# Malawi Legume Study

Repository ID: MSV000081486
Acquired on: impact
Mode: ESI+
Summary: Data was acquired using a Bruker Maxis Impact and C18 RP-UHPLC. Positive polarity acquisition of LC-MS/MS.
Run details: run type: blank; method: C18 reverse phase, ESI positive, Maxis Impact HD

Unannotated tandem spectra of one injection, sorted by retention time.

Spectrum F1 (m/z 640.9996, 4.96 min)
STRONG (over 10%): 114.9715, 131.9605, 139.0182, 259.0013, 269.9355, 309.9403, 331.0319, 351.2276, 360.8420, 371.9695, 380.0031, 454.9881, 462.9729, 498.0070, 557.5256, 602.0317, 625.9318, 641.0074

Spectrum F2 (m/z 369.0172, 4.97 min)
STRONG (over 10%): 119.0899, 137.0601, 182.9712, 229.9232, 246.9190, 247.9320, 248.9810, 274.9312, 297.9951, 327.9742, 329.9067, 337.2768, 340.0073, 342.1832, 344.8494, 348.7108, 355.9501, 358.0056

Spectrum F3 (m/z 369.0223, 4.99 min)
STRONG (over 10%): 130.0850, 138.9868, 212.9176, 215.9206, 241.9798, 243.9421, 244.9190, 293.2972, 298.9843, 338.9997, 348.7267, 349.0077, 350.0053, 357.4227, 358.0127, 360.0120, 367.1864, 369.0187

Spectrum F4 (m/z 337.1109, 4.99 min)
STRONG (over 10%): 251.9203, 337.1064
WEAK (up to 10%): 160.9187, 165.0340, 243.9189, 247.1342, 267.9370, 283.1338, 284.0389, 293.1229, 295.1506, 296.8928, 313.2059, 326.3229, 331.2185, 332.0005, 334.9873

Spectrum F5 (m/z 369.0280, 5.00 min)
STRONG (over 10%): 127.1535, 159.0943, 194.8842, 246.2456, 246.9188, 247.9341, 250.9581, 265.9362, 269.9362, 271.9377, 336.1693, 338.0041, 348.0071, 348.4163, 349.0083, 350.0121, 358.0062, 359.0045

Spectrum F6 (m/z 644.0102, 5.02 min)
STRONG (over 10%): 641.0054, 644.0102
WEAK (up to 10%): 133.0885, 236.8851, 259.0422, 270.0039, 397.9768, 421.1581, 437.0447, 441.2955, 454.4509, 520.9888, 540.0076, 570.1971, 582.0115, 602.0388, 603.1940, 641.5085

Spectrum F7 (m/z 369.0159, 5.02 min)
STRONG (over 10%): 138.9857, 247.9352, 248.1814, 254.9234, 269.9407, 297.6975, 308.9926, 316.8763, 329.9640, 340.7990, 342.0776, 348.7627, 348.9323, 348.9919, 352.8226, 359.0883, 360.8382, 361.0183

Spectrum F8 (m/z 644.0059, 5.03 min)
STRONG (over 10%): 641.0083, 644.0090
WEAK (up to 10%): 80.9496, 110.0677, 154.0267, 186.9671, 232.8847, 259.9635, 300.9372, 407.0713, 580.8374, 582.0078, 593.0163, 593.5304, 600.9368, 602.0259, 640.8976, 641.5032

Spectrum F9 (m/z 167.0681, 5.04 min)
STRONG (over 10%): 84.9598, 125.9851, 143.9993, 162.0078
WEAK (up to 10%): 88.9534, 102.9714, 115.9981, 125.0570, 139.0222, 139.0386, 144.0263

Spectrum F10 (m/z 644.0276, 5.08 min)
STRONG (over 10%): 84.9590, 178.8949, 207.0069, 248.9849, 313.9067, 352.9458, 385.0144, 465.1067, 499.1023, 540.0190, 571.9538, 572.1415, 601.5017, 602.0203, 606.4317, 622.0312, 641.0002, 641.5067

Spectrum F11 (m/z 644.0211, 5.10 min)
STRONG (over 10%): 123.1146, 185.9599, 206.9629, 212.9141, 220.0288, 221.0866, 225.9648, 279.0732, 411.0311, 469.3002, 534.4984, 561.0155, 576.9603, 602.0117, 605.0746, 618.9915, 641.0035, 641.5140

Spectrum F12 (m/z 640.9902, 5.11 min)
STRONG (over 10%): 170.8615, 184.9662, 192.9296, 261.9829, 267.0627, 318.9991, 333.1278, 429.0641, 520.0546, 539.9847, 582.0173, 601.0642, 602.0063, 602.0308, 603.0312, 607.5431, 612.4181, 634.0144

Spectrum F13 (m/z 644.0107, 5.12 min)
STRONG (over 10%): 602.0261, 644.0104
WEAK (up to 10%): 125.9919, 159.0206, 177.0033, 227.1226, 275.0515, 287.9501, 309.9510, 393.9801, 450.8981, 453.1876, 515.0582, 550.4606, 572.8661, 600.9880, 641.0169, 641.5129

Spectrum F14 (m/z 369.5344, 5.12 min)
STRONG (over 10%): 217.0423, 229.9233, 243.9344, 247.9303, 276.6975, 290.9238, 298.6857, 303.3226, 309.6697, 311.9496, 331.9456, 334.9218, 339.0045, 340.0056, 348.0062, 348.7107, 348.7413, 348.9948

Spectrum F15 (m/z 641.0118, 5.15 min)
STRONG (over 10%): 140.0694, 190.0525, 228.9766, 237.0288, 253.0328, 310.1521, 329.0013, 339.0442, 343.9609, 415.0376, 435.1199, 489.9538, 495.9159, 518.0012, 557.9604, 581.9631, 602.0166, 641.0041

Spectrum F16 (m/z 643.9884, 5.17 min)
STRONG (over 10%): 206.9657, 209.9761, 215.8231, 245.9359, 247.9291, 254.9331, 322.9054, 432.0187, 442.8724, 448.4798, 490.9273, 542.6474, 600.1453, 602.0207, 622.0214, 640.9980, 641.4424, 641.9257

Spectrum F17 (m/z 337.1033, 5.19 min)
STRONG (over 10%): 337.1046
WEAK (up to 10%): 149.0240, 160.9303, 176.1193, 190.9684, 194.0394, 201.0183, 216.9549, 219.1308, 248.2136, 254.0739, 266.9102, 276.9588, 299.0518, 306.8253, 335.1896

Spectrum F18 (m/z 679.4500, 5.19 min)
STRONG (over 10%): 504.8588, 622.0217, 679.4573
WEAK (up to 10%): 204.9895, 266.9006, 293.0511, 404.0104, 511.1200, 604.0936, 610.9359, 623.6166, 630.9861, 631.0155, 633.0081, 633.0368, 639.0979, 640.3275, 677.4663

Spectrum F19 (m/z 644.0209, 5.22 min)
STRONG (over 10%): 133.0834, 149.1088, 267.9364, 299.2995, 319.1765, 338.0043, 432.4729, 459.9623, 477.7861, 514.7804, 526.9226, 559.4767, 582.0117, 591.8979, 602.0091, 641.0113, 641.2436, 641.5164

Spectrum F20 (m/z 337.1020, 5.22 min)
STRONG (over 10%): 337.1038
WEAK (up to 10%): 156.8860, 157.0088, 171.1152, 183.9892, 214.8745, 222.9599, 236.0059, 247.9308, 256.0623, 290.8348, 290.8745, 292.0504, 304.0851

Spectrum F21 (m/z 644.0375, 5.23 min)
STRONG (over 10%): 125.9879, 131.9604, 222.9001, 264.9533, 290.8487, 310.9344, 358.8344, 387.1289, 391.0362, 417.7125, 493.2973, 498.5216, 553.3310, 583.0237, 583.9834, 602.0253, 603.0112, 641.0236

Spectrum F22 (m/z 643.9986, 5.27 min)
STRONG (over 10%): 125.0138, 176.9436, 284.9118, 331.8213, 435.0593, 450.0710, 457.3312, 517.9445, 525.9900, 546.0068, 582.0281, 583.9371, 585.8653, 602.0333, 615.9291, 620.5563, 641.0093, 641.5058

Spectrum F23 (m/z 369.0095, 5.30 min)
STRONG (over 10%): 225.0428, 245.9373, 247.9280, 265.9548, 266.9129, 268.2637, 277.9741, 290.9522, 297.6939, 311.9519, 318.7047, 327.9573, 337.3258, 338.0109, 339.3286, 340.2051, 349.0066, 350.0179

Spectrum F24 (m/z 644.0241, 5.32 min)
STRONG (over 10%): 180.9205, 327.1453, 340.2468, 411.9442, 415.9855, 487.9473, 494.4458, 542.0096, 543.4580, 557.1559, 559.0686, 573.1332, 581.9052, 602.0258, 621.9896, 636.8633, 641.0124, 641.4906

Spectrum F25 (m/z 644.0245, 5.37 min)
STRONG (over 10%): 136.9355, 167.0219, 197.0070, 225.0138, 290.8751, 334.4070, 370.8853, 476.9624, 550.8281, 577.1340, 579.5740, 587.4470, 599.9291, 602.0243, 622.0248, 640.9631, 641.0052, 641.5022

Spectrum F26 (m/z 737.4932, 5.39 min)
STRONG (over 10%): 622.0247, 737.5020
WEAK (up to 10%): 173.0856, 206.9349, 242.9895, 257.0315, 369.3594, 407.6824, 426.3238, 597.1583, 606.6695, 617.0987, 624.5134, 642.7192, 654.0348, 684.3787, 695.0278, 708.9572

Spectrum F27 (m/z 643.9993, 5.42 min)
STRONG (over 10%): 117.9934, 154.9445, 159.0277, 169.0300, 173.0193, 186.9164, 323.1635, 401.7869, 407.1292, 442.9031, 488.9938, 495.0686, 511.0737, 544.0153, 577.0342, 577.9365, 592.7178, 602.0357

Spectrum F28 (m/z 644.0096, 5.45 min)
STRONG (over 10%): 518.0407, 520.0036, 583.7265, 610.7431, 640.9182, 641.0040, 644.0123
WEAK (up to 10%): 167.9983, 227.0271, 311.9498, 352.9502, 380.2507, 442.7769, 467.0684, 533.7420, 584.1865, 599.5200, 602.0217

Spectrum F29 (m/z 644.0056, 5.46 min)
STRONG (over 10%): 602.0352, 641.0090, 644.0135
WEAK (up to 10%): 154.9840, 162.9198, 246.9233, 278.8685, 332.9119, 432.0102, 508.8725, 511.0568, 525.6360, 540.9183, 547.0031, 564.0511, 579.9749, 623.0294, 641.5355

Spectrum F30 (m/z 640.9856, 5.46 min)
STRONG (over 10%): 136.9210, 139.0199, 246.9973, 257.0721, 344.2024, 358.0801, 371.0275, 390.4084, 481.0604, 507.1982, 520.0083, 522.9421, 539.0497, 539.5289, 558.7653, 602.0255, 618.0458, 622.0369

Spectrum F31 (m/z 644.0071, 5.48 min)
STRONG (over 10%): 602.0192, 641.0033, 644.0112
WEAK (up to 10%): 192.8790, 306.2899, 346.8640, 413.9772, 453.0481, 482.7630, 487.2946, 542.6916, 543.8261, 562.2601, 579.8022, 590.0479, 613.0179, 616.2298, 641.5049

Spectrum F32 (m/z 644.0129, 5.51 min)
STRONG (over 10%): 602.0193, 642.3721, 644.0164
WEAK (up to 10%): 101.0573, 155.0106, 207.0053, 287.9427, 339.9387, 373.9180, 415.9702, 442.9141, 480.7083, 481.0659, 588.1984, 595.4208, 622.0352, 640.9903, 642.0549

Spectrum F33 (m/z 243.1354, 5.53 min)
STRONG (over 10%): 243.1372
WEAK (up to 10%): 220.0922, 224.1534, 231.0941, 241.2535

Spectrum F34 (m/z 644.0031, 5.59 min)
STRONG (over 10%): 602.0222, 644.0101
WEAK (up to 10%): 101.0598, 191.9317, 217.1360, 228.9339, 232.8615, 315.0541, 366.0135, 421.0351, 454.8412, 455.9832, 514.2208, 573.9689, 580.7739, 641.0015, 641.4496, 642.0226

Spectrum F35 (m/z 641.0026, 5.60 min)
STRONG (over 10%): 117.0900, 125.9939, 204.9717, 258.0058, 267.9283, 268.9852, 271.1315, 278.8990, 322.9497, 469.1872, 518.0051, 558.3592, 582.0267, 602.0129, 609.0195, 609.7732, 616.8099, 618.0173

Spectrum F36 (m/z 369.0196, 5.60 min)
STRONG (over 10%): 161.1268, 196.9159, 206.9285, 225.9407, 228.9057, 229.9156, 243.9260, 246.9178, 247.9350, 311.9432, 316.9266, 327.9985, 329.0003, 329.6714, 338.9768, 348.7471, 349.0006, 360.0002

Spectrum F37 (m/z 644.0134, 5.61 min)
STRONG (over 10%): 602.0241, 641.0023, 644.0070
WEAK (up to 10%): 112.9938, 126.9917, 171.0133, 173.0307, 235.9569, 264.2626, 268.8758, 281.9529, 309.9569, 356.1945, 455.9932, 519.9929, 555.0025, 581.9946, 609.1035

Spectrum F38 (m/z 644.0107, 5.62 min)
STRONG (over 10%): 602.0228, 641.0179, 644.0121
WEAK (up to 10%): 287.0103, 318.6785, 358.8109, 373.9644, 393.9736, 500.2067, 521.9675, 541.0003, 542.0002, 576.9954, 594.8837, 606.0474, 624.7348, 634.5707, 640.9805

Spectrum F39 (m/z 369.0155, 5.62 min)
STRONG (over 10%): 135.1167, 175.0114, 182.9321, 243.9338, 245.9429, 247.9333, 307.9515, 310.9532, 318.9918, 337.1293, 338.0015, 339.7782, 347.1880, 348.0167, 348.6632, 349.9693, 357.7347, 359.0159

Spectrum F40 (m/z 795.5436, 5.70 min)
STRONG (over 10%): 795.5453
WEAK (up to 10%): 99.9888, 161.9766, 378.2242, 440.4388, 536.5439, 536.5693, 546.4489, 674.0569, 678.4628, 729.9304, 736.5452, 751.0080, 771.0725, 774.9994, 779.5478, 792.5835, 793.0574

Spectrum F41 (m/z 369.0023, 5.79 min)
STRONG (over 10%): 124.0852, 175.0138, 188.0116, 194.9189, 223.0273, 243.9384, 247.9288, 269.7722, 275.9474, 290.9929, 304.0786, 318.9914, 328.9775, 329.0075, 339.6973, 343.1255, 357.9933, 360.0019

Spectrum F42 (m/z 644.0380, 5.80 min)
STRONG (over 10%): 110.0700, 243.0265, 264.2691, 317.0615, 372.1231, 393.9943, 394.9034, 415.9751, 432.8584, 434.0215, 502.6907, 537.4651, 557.2112, 578.9775, 589.8012, 601.0027, 609.3137, 629.3343

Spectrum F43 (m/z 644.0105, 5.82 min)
STRONG (over 10%): 317.0635, 644.0109
WEAK (up to 10%): 159.9428, 247.9336, 250.9452, 369.3485, 398.9784, 408.1552, 503.1834, 506.1411, 514.1740, 560.4115, 589.0363, 597.0688, 602.0523, 640.3515, 641.5017, 641.8533

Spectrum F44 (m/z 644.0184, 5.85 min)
STRONG (over 10%): 641.5055, 644.0111
WEAK (up to 10%): 127.0374, 171.0007, 194.9762, 229.1459, 234.9105, 248.9874, 311.0164, 317.0670, 360.9592, 370.9185, 424.4660, 513.9881, 554.9424, 602.0260, 640.9976, 642.2360

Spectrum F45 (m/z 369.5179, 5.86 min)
STRONG (over 10%): 136.9958, 138.0486, 138.9943, 141.0183, 210.9163, 229.9174, 241.9713, 247.9303, 288.8420, 288.9888, 294.9371, 305.0366, 316.3590, 329.0016, 331.9762, 337.7551, 348.3780, 358.0093

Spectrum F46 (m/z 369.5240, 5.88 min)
STRONG (over 10%): 107.0837, 120.9742, 156.9940, 207.9556, 210.0553, 247.9081, 265.9437, 288.9907, 294.9440, 297.9884, 308.9925, 319.9713, 348.0080, 348.7106, 348.9989, 350.0123, 358.0127, 359.9695

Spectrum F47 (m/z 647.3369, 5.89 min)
STRONG (over 10%): 109.0274, 136.9182, 216.0877, 281.0476, 317.0635, 446.8677, 526.3011, 644.0093, 645.0177
WEAK (up to 10%): 98.9710, 252.9752, 300.2606, 341.0630, 371.8540, 508.5228, 590.4776, 611.0035, 629.3823

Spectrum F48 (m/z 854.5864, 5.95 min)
STRONG (over 10%): 210.7835, 565.2363, 775.0284, 854.5922
WEAK (up to 10%): 257.0081, 298.9833, 309.9020, 360.8504, 402.0688, 476.8412, 487.0324, 500.1798, 509.0663, 639.2198, 715.9641, 720.7698, 760.0599, 850.9827

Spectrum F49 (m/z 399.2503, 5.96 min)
STRONG (over 10%): 83.0850, 101.0943, 115.9564, 133.9672, 199.0734, 225.0802, 268.9278, 299.1616, 323.2333, 354.9467, 399.2463
WEAK (up to 10%): 151.9805, 210.9691, 311.9516, 339.0403, 361.1273, 366.9967, 386.9906

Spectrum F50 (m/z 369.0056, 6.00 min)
STRONG (over 10%): 212.9129, 247.9311, 271.0003, 276.9851, 288.6965, 307.9482, 324.1498, 328.7396, 328.9968, 338.7028, 339.0039, 341.9936, 346.0876, 348.0088, 348.9677, 349.0036, 358.0052, 367.2691

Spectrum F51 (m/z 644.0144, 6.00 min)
STRONG (over 10%): 317.0362, 317.0663, 409.3239, 640.9986, 644.0085
WEAK (up to 10%): 207.0046, 223.0621, 225.0196, 226.9883, 289.9198, 369.0186, 437.6626, 486.9880, 580.1271, 583.9710, 603.0085, 611.1976, 642.0122

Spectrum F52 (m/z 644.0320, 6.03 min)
STRONG (over 10%): 123.9962, 194.8771, 236.9672, 313.2809, 317.0653, 331.3032, 471.4058, 477.9784, 493.9970, 508.9992, 512.1619, 545.8026, 554.0060, 557.1179, 581.8411, 591.9888, 640.9367, 641.0089

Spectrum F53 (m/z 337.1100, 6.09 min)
STRONG (over 10%): 122.0639, 169.0009, 193.0806, 215.0557, 228.9788, 321.3806, 330.1050, 335.1238, 335.1744

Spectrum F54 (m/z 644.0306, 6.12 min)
STRONG (over 10%): 207.0137, 250.9096, 306.9189, 356.1058, 365.1227, 408.8130, 426.0517, 429.3524, 470.9594, 532.8193, 533.2001, 572.9714, 599.4886, 620.9202, 621.5712, 640.8168, 640.9899, 642.0060

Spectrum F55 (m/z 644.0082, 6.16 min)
STRONG (over 10%): 602.0256, 644.0118
WEAK (up to 10%): 98.9729, 264.9350, 317.0400, 317.0583, 323.0214, 331.2300, 371.9696, 393.9740, 419.4690, 484.9529, 521.9410, 525.2925, 579.9810, 606.0200, 634.0718, 641.0263

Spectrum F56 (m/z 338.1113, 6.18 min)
STRONG (over 10%): 129.1007, 134.0146, 140.1041, 145.0099, 198.0431, 251.0376, 256.8355, 277.1391, 290.8976, 293.2126, 304.3029, 308.9940, 313.2065, 319.2315, 331.1779, 338.1112

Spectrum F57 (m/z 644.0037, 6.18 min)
STRONG (over 10%): 641.0039, 644.0108
WEAK (up to 10%): 140.0714, 250.8369, 274.0860, 285.2517, 301.1704, 317.0605, 372.0125, 499.8344, 544.0220, 552.7662, 567.9766, 580.9913, 582.0183, 582.8921, 583.0967, 640.9333

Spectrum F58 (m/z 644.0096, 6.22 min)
STRONG (over 10%): 256.1510, 317.0208, 368.9827, 444.1600, 644.0023
WEAK (up to 10%): 86.0974, 172.9858, 218.0536, 234.9480, 242.0266, 281.0353, 288.0335, 543.3033, 565.3804, 575.1128, 582.0159, 594.9731, 622.4215

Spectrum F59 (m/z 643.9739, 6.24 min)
STRONG (over 10%): 109.0285, 196.9900, 225.0191, 228.0144, 234.9545, 257.0183, 285.9541, 312.9574, 351.2568, 432.9176, 452.2424, 466.8391, 477.2231, 608.6620, 616.0026, 631.0206, 640.7752, 641.0024

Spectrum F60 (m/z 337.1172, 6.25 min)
STRONG (over 10%): 143.9980, 174.9926, 190.9972, 201.0896, 226.9034, 270.9286, 288.6916, 295.1993, 297.0892, 305.0278, 313.1951, 321.2411, 321.8793, 335.2296

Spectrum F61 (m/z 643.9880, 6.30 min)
STRONG (over 10%): 190.9319, 217.0410, 345.0799, 371.2460, 473.0550, 491.9626, 497.1996, 557.1041, 562.0166, 566.8987, 572.9926, 590.5709, 600.7772, 600.8745, 601.0211, 602.0406, 622.0453, 641.5040

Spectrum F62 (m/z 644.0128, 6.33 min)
STRONG (over 10%): 636.6459, 644.0092
WEAK (up to 10%): 218.0386, 282.9870, 311.1221, 317.0540, 364.9128, 413.0019, 478.7111, 480.8688, 548.5345, 562.0078, 580.2388, 580.7555, 582.0324, 599.5432, 600.8300, 602.0291

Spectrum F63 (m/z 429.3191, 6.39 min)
STRONG (over 10%): 303.9309, 319.0662, 429.3234
WEAK (up to 10%): 187.0785, 198.9668, 238.0650, 242.9338, 288.9140, 317.0954, 318.8325, 326.9715, 343.1721, 352.9451, 354.9418, 369.9681, 411.2446, 413.0191, 414.0469

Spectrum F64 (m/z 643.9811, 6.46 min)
STRONG (over 10%): 156.9878, 198.9797, 274.1022, 279.0245, 346.8297, 399.0470, 454.2604, 508.5178, 526.6904, 531.8481, 532.8477, 543.2472, 567.0161, 601.2079, 619.0236, 640.9841, 641.0292

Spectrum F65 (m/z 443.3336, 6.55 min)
STRONG (over 10%): 285.8431, 343.1431, 410.0610, 443.3392
WEAK (up to 10%): 107.0856, 129.0546, 188.9562, 203.1126, 212.9951, 222.0078, 243.2039, 298.9805, 319.2228, 328.1302, 355.8601, 396.8709, 436.7355, 441.3080

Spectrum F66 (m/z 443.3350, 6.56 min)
STRONG (over 10%): 229.1209, 443.3362
WEAK (up to 10%): 242.9574, 284.1443, 297.1122, 302.9936, 354.2151, 366.9804, 381.0203, 400.8376, 411.8843, 422.9320, 423.0768

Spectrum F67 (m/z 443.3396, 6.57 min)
STRONG (over 10%): 82.9442, 404.0222, 443.3343
WEAK (up to 10%): 95.0817, 153.0178, 154.9441, 166.9695, 215.0605, 244.1628, 248.9058, 279.8272, 300.2703, 310.8334, 311.1196, 339.2187, 343.2158, 418.9433, 431.3024

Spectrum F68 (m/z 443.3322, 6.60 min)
STRONG (over 10%): 443.3334
WEAK (up to 10%): 98.9843, 122.9364, 199.1443, 211.0519, 221.0711, 228.8933, 232.9185, 266.9144, 294.8807, 317.1424, 343.1273, 405.9032, 420.2447, 440.7466

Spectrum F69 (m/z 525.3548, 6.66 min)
STRONG (over 10%): 106.0479, 196.0395, 341.3036, 342.3085, 354.2971, 388.8864, 421.2599, 456.9859, 525.3501
WEAK (up to 10%): 98.9836, 111.1064, 155.0141, 184.0798, 337.0995, 490.8550, 492.2151, 493.9997, 523.2606

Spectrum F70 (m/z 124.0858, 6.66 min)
STRONG (over 10%): 124.0864
WEAK (up to 10%): 113.9670

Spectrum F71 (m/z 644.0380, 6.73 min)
STRONG (over 10%): 156.0369, 204.9193, 265.8604, 275.0032, 289.2040, 293.9009, 317.0799, 346.7572, 393.1556, 424.1163, 512.7680, 555.0231, 575.4253, 576.1897, 578.5369, 611.6603, 627.0769, 641.0055

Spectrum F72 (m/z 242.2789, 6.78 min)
STRONG (over 10%): 85.1005, 242.2821
WEAK (up to 10%): 80.9467, 180.0001, 187.1399, 197.9801

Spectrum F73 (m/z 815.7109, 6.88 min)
STRONG (over 10%): 184.0743
WEAK (up to 10%): 91.0555, 167.0621, 169.0767, 185.0759, 276.9275, 486.9100, 532.9319, 534.5226, 552.3092, 552.5343, 553.5021, 553.5476, 578.5075, 595.9713, 788.5595, 813.6718, 814.1705

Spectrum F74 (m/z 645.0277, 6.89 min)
STRONG (over 10%): 80.9476, 107.0352, 247.1067, 279.8153, 285.2403, 292.9083, 299.2525, 328.0375, 391.8093, 399.2619, 404.8617, 437.9754, 524.0540, 550.5429, 558.0130, 558.6604, 602.9673, 604.2081
